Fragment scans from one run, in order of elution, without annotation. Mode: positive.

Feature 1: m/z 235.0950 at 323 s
Abundant, >40%: 142.079 105.064 119.082 129.069 107.085 147.081 123.086 110.070
Less abundant, 10-40%: 115.055 157.089 118.079 144.085 149.067 174.099

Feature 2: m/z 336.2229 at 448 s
Abundant, >40%: 102.123 102.129 102.136 102.117
Less abundant, 10-40%: 121.100 161.094 241.156 121.107 105.064 147.120 241.146 121.093 185.094 189.133

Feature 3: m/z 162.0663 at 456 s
Abundant, >40%: 100.073 100.067 100.080
Less abundant, 10-40%: 100.061 100.086
Low abundance, <10%: 104.947 98.983 104.940 98.977 104.953 98.990

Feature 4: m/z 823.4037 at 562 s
Abundant, >40%: 823.409 495.302 285.096 148.123 148.115 511.115 568.735
Less abundant, 10-40%: 147.004 442.033 749.482 525.282 527.293 228.189 387.069

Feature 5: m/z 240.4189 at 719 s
Abundant, >40%: 102.123 102.129 102.117 102.136
Less abundant, 10-40%: 139.990 111.045 111.038 101.969 139.998 143.073 103.127 185.111 96.073 101.963

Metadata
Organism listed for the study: Fungi
Acquired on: micrOTOF
Study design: Crude extracts of fungal strains isolated from the root endosphere of various plant species across Europe were profiled by UPLC-HR-ESI-MS/MS for chemotaxonomy. Each run is a different strain grown in pure culture, so there is no designed comparison between conditions.
Preparation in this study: Crude extracts of fungal pure cultures analysed by UPLC-HR-ESI-MS/MS on a micrOTOF instrument.
Method: UPLC-HR-ESI-MS/MS micrOTOF
Setting: root endosphere of plants, Europe
Material: crude extract of pure culture
Dataset: Metabolomics-based chemotaxonomy of root endophytic fungi - UPLC-HR-ESI-MS/MS dataset
